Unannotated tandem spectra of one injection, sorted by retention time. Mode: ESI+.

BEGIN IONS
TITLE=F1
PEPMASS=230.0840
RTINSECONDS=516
128.894 37
134.963 61
146.908 24
146.956 29
148.088 100
148.906 20
149.067 18
149.084 15
150.983 32
188.909 23
189.002 17
189.113 30
204.947 15
225.115 23
END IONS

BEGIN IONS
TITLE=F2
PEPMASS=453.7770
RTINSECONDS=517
64.951 45
161.108 49
335.166 100
413.380 100
414.384 37
END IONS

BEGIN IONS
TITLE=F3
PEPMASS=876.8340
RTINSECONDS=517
185.131 9
199.154 10
332.124 10
337.274 10
521.434 21
539.443 21
593.463 11
594.459 20
595.472 100
596.475 47
597.461 9
597.494 20
600.521 10
711.396 8
END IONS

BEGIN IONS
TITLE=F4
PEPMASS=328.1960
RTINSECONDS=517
157.896 5
171.865 9
172.862 68
186.863 14
201.884 21
202.872 54
218.865 4
245.864 13
246.862 100
246.931 8
247.866 8
247.892 6
248.863 22
END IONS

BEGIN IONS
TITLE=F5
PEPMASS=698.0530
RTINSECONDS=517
73.027 12
319.191 90
319.208 15
335.165 20
338.185 14
354.174 17
362.201 13
430.194 18
443.226 13
455.189 100
456.190 30
502.325 11
599.502 27
651.450 18
END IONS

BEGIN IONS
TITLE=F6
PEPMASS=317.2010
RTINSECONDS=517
161.918 50
172.864 40
188.907 100
189.912 37
190.908 43
192.923 32
201.916 34
206.918 95
233.903 51
234.858 33
234.908 97
234.921 31
236.912 86
238.903 29
END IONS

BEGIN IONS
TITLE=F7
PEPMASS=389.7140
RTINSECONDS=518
131.001 22
137.137 28
197.120 41
276.882 24
278.841 23
306.839 31
309.148 15
311.165 13
319.192 100
320.202 28
328.231 34
328.742 25
349.151 12
350.883 23
END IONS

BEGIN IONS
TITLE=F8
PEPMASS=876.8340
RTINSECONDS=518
335.148 41
448.374 34
497.050 51
519.427 33
521.435 37
579.394 29
582.482 37
595.478 51
596.469 73
599.510 100
599.588 41
744.067 31
821.419 71
829.573 34
END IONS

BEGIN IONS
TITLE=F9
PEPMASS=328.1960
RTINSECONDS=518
172.862 82
173.868 6
186.865 6
190.874 5
201.886 9
202.873 60
203.877 6
218.861 5
245.868 6
246.862 100
247.861 10
248.866 5
END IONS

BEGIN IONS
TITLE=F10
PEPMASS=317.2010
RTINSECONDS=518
161.920 59
172.860 43
188.906 83
189.913 37
190.907 22
192.845 22
201.914 16
206.916 73
233.903 58
234.912 100
236.834 45
236.914 42
238.833 25
251.912 15
END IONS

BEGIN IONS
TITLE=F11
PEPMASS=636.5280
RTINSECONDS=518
219.058 41
347.805 24
355.235 43
373.251 26
381.258 70
399.257 24
414.497 40
417.653 43
453.677 31
507.650 27
510.697 39
563.459 100
564.464 54
607.264 33
END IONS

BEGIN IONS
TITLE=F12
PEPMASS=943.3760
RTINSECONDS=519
95.087 24
528.632 45
599.505 100
635.533 26
653.627 26
717.556 31
719.546 33
730.280 48
735.762 20
778.271 43
785.422 37
807.306 20
865.503 25
908.388 21
END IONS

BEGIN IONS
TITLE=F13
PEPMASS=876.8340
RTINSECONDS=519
121.100 58
130.944 52
335.173 44
337.266 64
365.913 46
451.103 100
516.218 53
565.495 45
595.474 58
599.507 63
684.884 47
745.552 79
770.813 50
859.126 44
END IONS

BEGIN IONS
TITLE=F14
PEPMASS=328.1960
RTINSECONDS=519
128.871 6
170.870 6
172.862 72
173.866 8
186.861 6
190.877 7
201.881 8
202.873 38
218.861 9
245.867 6
246.862 100
247.863 10
247.894 5
248.861 9
END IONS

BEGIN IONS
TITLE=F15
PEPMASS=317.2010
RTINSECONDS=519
133.923 15
161.919 40
172.862 28
188.905 100
189.912 44
192.844 14
192.925 13
201.917 21
206.916 59
233.904 58
234.862 20
234.910 98
236.833 47
236.912 29
END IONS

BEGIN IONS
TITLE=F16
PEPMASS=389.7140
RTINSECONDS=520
95.089 20
251.052 60
261.808 20
262.856 35
269.326 34
275.838 25
276.871 24
276.885 41
305.830 22
306.840 61
319.184 33
319.200 38
321.224 34
350.878 100
END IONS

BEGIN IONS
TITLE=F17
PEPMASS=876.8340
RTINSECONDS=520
86.097 30
221.194 45
339.229 56
447.003 37
525.439 39
548.682 48
582.152 39
599.499 100
607.801 28
639.745 74
643.254 28
707.570 28
740.292 37
855.277 29
END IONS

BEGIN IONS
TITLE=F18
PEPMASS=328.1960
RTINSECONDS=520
172.862 58
186.860 4
189.867 4
190.872 6
201.892 5
202.873 50
207.827 6
218.868 6
227.841 5
229.887 6
244.866 4
246.861 100
247.862 6
248.863 9
END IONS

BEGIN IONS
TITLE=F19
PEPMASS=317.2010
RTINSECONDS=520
161.919 38
162.835 11
172.857 19
172.866 15
188.907 65
189.914 28
201.915 27
206.916 45
233.902 59
234.841 12
234.867 11
234.913 100
236.835 35
236.908 21
END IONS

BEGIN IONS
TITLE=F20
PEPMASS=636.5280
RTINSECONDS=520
337.281 68
355.241 81
373.247 100
375.235 69
381.255 44
399.267 56
468.276 46
468.364 42
473.708 40
500.718 41
508.737 44
516.685 40
564.471 83
576.711 42
END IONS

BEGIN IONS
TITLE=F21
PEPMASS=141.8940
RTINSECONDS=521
60.987 9
102.013 100
103.956 47
120.025 7
END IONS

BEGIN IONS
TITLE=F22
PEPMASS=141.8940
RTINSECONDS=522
60.987 20
102.012 100
103.957 39
120.025 10
END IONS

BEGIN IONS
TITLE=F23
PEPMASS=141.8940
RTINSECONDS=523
60.986 12
102.013 100
103.956 31
120.027 5
END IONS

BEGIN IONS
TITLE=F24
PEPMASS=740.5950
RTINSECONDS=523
599.504 100
600.505 36
601.507 15
END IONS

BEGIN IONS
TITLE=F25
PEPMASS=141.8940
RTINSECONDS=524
60.987 16
102.013 100
103.955 20
120.023 6
END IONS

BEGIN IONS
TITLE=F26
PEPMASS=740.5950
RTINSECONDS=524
599.502 100
600.506 38
601.511 10
END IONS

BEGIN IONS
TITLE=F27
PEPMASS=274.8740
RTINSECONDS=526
144.917 14
171.874 10
172.862 28
173.868 32
188.907 100
189.911 22
190.009 10
194.961 10
196.897 10
206.919 37
214.919 13
217.860 18
234.868 13
234.911 69
END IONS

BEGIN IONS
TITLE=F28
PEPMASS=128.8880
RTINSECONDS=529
51.938 55
67.055 100
84.061 57
END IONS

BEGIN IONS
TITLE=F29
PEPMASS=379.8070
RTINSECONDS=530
146.901 32
249.896 53
254.804 42
254.864 33
267.827 28
281.210 38
282.321 33
291.856 29
298.340 64
299.174 37
321.876 100
339.076 35
340.236 84
341.191 31
END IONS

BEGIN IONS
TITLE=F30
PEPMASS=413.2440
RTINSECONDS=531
272.113 19
286.851 17
289.833 41
290.840 67
310.817 18
330.843 21
332.842 29
334.842 100
335.023 40
338.931 43
351.393 22
353.228 27
373.253 26
373.278 16
END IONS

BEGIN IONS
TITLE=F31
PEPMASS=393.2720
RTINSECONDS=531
266.314 22
267.827 20
276.872 32
286.824 20
290.839 21
292.929 100
292.941 30
305.836 29
314.851 45
317.879 32
348.851 24
349.061 57
350.885 26
369.859 55
END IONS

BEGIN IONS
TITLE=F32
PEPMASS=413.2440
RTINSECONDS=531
244.783 20
260.839 28
266.974 22
279.908 29
288.858 29
290.842 48
305.315 21
305.856 23
309.956 22
317.843 26
331.134 36
332.832 26
334.836 100
353.232 57
END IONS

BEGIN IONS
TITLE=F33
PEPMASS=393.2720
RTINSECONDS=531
254.866 55
266.047 59
272.877 62
278.322 100
285.799 46
294.914 46
305.326 54
306.326 76
312.837 50
315.893 55
349.056 66
350.879 56
351.061 47
367.074 50
END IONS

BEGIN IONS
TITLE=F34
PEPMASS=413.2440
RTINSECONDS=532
260.841 41
277.340 19
285.855 25
286.304 24
290.844 82
303.947 25
307.773 49
312.830 27
320.839 19
332.843 24
334.836 100
336.851 30
338.929 45
385.068 31
END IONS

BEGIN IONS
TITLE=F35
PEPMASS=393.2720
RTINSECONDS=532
161.127 51
219.856 43
253.816 36
264.860 44
275.828 35
275.861 50
288.349 78
294.894 38
295.852 57
305.780 77
319.846 49
320.827 100
339.229 36
354.210 40
END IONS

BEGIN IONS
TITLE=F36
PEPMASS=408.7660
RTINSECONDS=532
192.807 13
226.060 12
250.855 11
254.830 15
262.858 15
325.206 11
327.212 83
328.201 14
345.221 21
350.829 24
351.805 13
368.238 100
368.274 24
369.239 33
END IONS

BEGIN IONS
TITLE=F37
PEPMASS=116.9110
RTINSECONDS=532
61.014 62
102.016 100
END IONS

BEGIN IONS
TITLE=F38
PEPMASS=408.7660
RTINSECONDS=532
262.854 7
276.883 7
285.164 6
306.844 7
306.884 7
317.829 6
325.207 11
327.211 80
328.214 8
350.834 7
351.209 6
368.237 100
369.241 17
370.851 7
END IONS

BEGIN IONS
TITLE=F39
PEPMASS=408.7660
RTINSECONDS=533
238.068 14
240.084 9
281.205 10
286.349 10
310.827 7
325.199 22
327.211 49
328.215 20
345.222 13
350.880 15
353.233 8
368.237 100
369.239 10
369.260 7
END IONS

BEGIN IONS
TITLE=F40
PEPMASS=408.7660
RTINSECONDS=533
240.085 25
262.850 13
281.335 15
297.143 21
321.864 11
325.195 13
327.211 93
328.213 19
350.835 12
353.228 12
368.238 100
368.273 13
369.226 11
369.243 26
END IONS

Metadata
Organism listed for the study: Lecanicillium psalliotae
Mass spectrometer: Xevo TQ MS
Strain: H35
Project: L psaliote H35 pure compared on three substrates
